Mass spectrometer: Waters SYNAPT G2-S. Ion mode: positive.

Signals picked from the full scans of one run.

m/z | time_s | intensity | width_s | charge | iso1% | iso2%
214.930 | 60 | 6.9e4 | 5 | 1 | 5 | 4
230.906 | 60 | 2.9e4 | 6 | 1 | 7 | 8
198.949 | 60 | 2.2e4 | 5 | 1 | 20 | 14
130.083 | 64 | 1.6e4 | 6 | - | - | -
191.085 | 65 | 9.6e4 | 5 | 1 | 7 | -
177.066 | 65 | 3.5e4 | 6 | 1 | 7 | -
327.090 | 65 | 2.8e4 | 5 | - | - | -
207.061 | 67 | 4.9e4 | 6 | 1 | 8 | 8
343.068 | 67 | 2.3e4 | 5 | 1 | 9 | -
193.043 | 67 | 1.9e4 | 5 | - | - | -
223.039 | 67 | 1.7e4 | 5 | - | - | -
547.084 | 67 | 1.5e4 | 5 | - | - | -
531.106 | 67 | 1.3e4 | 5 | - | - | -
242.944 | 68 | 9.9e4 | 5 | - | - | -
226.967 | 68 | 6.6e4 | 6 | - | - | -
378.952 | 68 | 6.6e4 | 5 | - | - | -
258.922 | 68 | 6.5e4 | 5 | - | - | -
446.957 | 68 | 5.6e4 | 5 | - | - | -
122.920 | 68 | 5.4e4 | 5 | - | - | -
394.930 | 68 | 4.7e4 | 5 | - | - | -
362.974 | 68 | 4.5e4 | 6 | - | - | -
462.936 | 68 | 3.8e4 | 5 | - | - | -
430.979 | 68 | 3.7e4 | 6 | - | - | -
718.982 | 68 | 3.6e4 | 5 | - | - | -
158.966 | 68 | 3.5e4 | 6 | - | - | -
786.989 | 68 | 3.1e4 | 5 | - | - | -
734.961 | 68 | 3.0e4 | 5 | - | - | -
854.996 | 68 | 2.9e4 | 5 | - | - | -
802.967 | 68 | 2.9e4 | 5 | - | - | -
106.943 | 68 | 2.9e4 | 6 | - | - | -
870.974 | 68 | 2.8e4 | 5 | - | - | -
582.969 | 68 | 2.7e4 | 5 | - | - | -
650.976 | 68 | 2.6e4 | 5 | - | - | -
938.981 | 68 | 2.6e4 | 5 | - | - | -
923.004 | 68 | 2.5e4 | 5 | - | - | -
514.963 | 68 | 2.3e4 | 5 | - | - | -
703.004 | 68 | 2.1e4 | 5 | - | - | -
174.942 | 68 | 2.0e4 | 5 | - | - | -
666.954 | 68 | 2.0e4 | 5 | - | - | -
274.900 | 68 | 2.0e4 | 5 | - | - | -
598.948 | 68 | 1.9e4 | 5 | - | - | -
310.948 | 68 | 1.9e4 | 5 | - | - | -
1006.989 | 68 | 1.9e4 | 5 | - | - | -
771.010 | 68 | 1.8e4 | 5 | - | - | -
566.990 | 68 | 1.8e4 | 5 | - | - | -
326.925 | 68 | 1.7e4 | 5 | - | - | -
839.017 | 68 | 1.7e4 | 5 | - | - | -
886.953 | 68 | 1.6e4 | 5 | - | - | -
530.941 | 68 | 1.6e4 | 5 | - | - | -
478.914 | 68 | 1.6e4 | 5 | - | - | -
818.946 | 68 | 1.5e4 | 5 | - | - | -
634.997 | 68 | 1.5e4 | 5 | - | - | -
1059.018 | 68 | 1.5e4 | 5 | - | - | -
1143.005 | 68 | 1.4e4 | 5 | - | - | -
750.939 | 68 | 1.4e4 | 5 | - | - | -
498.985 | 68 | 1.4e4 | 6 | - | - | -
410.908 | 68 | 1.3e4 | 5 | - | - | -
190.919 | 68 | 1.3e4 | 5 | - | - | -
907.025 | 68 | 1.2e4 | 5 | - | - | -
257.071 | 69 | 5.1e4 | 4 | - | - | -
325.074 | 69 | 2.5e4 | 4 | - | - | -
213.097 | 70 | 3.1e4 | 4 | - | - | -
235.084 | 70 | 2.8e4 | 4 | - | - | -
191.048 | 70 | 2.0e4 | 3 | - | - | -
162.115 | 71 | 3.1e5 | 4 | 1 | 8 | -
381.132 | 71 | 3.0e5 | 7 | 1 | 14 | 7
128.067 | 71 | 9.7e4 | 4 | 1 | 6 | -
191.110 | 71 | 7.2e4 | 4 | 1 | 9 | -
173.096 | 71 | 3.3e4 | 4 | - | - | -
229.145 | 71 | 3.2e4 | 4 | - | - | -
103.031 | 71 | 2.0e4 | 4 | - | - | -
174.080 | 71 | 1.8e4 | 4 | - | - | -
192.032 | 71 | 1.3e4 | 3 | - | - | -
365.154 | 72 | 1.2e6 | 7 | 1 | 13 | -
367.169 | 72 | 3.0e5 | 6 | 1 | 12 | 3
383.146 | 72 | 5.1e4 | 5 | 1 | 16 | -
146.117 | 72 | 3.4e4 | 3 | - | - | -
159.078 | 72 | 3.0e4 | 5 | - | - | -
198.095 | 72 | 1.9e4 | 4 | - | - | -
313.047 | 72 | 1.8e4 | 4 | 1 | 17 | -
276.182 | 72 | 1.7e4 | 4 | - | - | -
113.065 | 72 | 1.2e4 | 4 | - | - | -
147.112 | 72 | 1.2e4 | 4 | - | - | -
527.250 | 73 | 2.1e5 | 5 | 1 | 21 | 16
130.046 | 73 | 1.5e5 | 6 | 1 | 6 | 1
543.228 | 73 | 6.9e4 | 7 | 1 | 24 | -
148.060 | 73 | 5.4e4 | 5 | 1 | 6 | -
528.215 | 73 | 3.3e4 | 6 | 1 | 22 | -
102.047 | 73 | 2.9e4 | 6 | - | - | -
439.210 | 73 | 2.0e4 | 5 | 1 | 17 | -
425.190 | 73 | 1.8e4 | 9 | 1 | 18 | -
118.081 | 74 | 6.6e5 | 5 | 1 | 5 | 1
257.170 | 74 | 2.4e5 | 7 | 1 | 12 | 1
140.066 | 74 | 1.9e5 | 7 | 1 | 7 | 1
544.192 | 74 | 4.7e4 | 7 | 1 | 27 | 28
379.173 | 74 | 2.0e4 | 6 | 1 | 16 | -
235.182 | 74 | 1.7e4 | 4 | 1 | 15 | -
652.356 | 74 | 1.3e4 | 5 | 1 | 25 | -
363.151 | 74 | 1.3e4 | 6 | 2 | 33 | -
472.243 | 74 | 1.3e4 | 5 | 1 | 22 | -
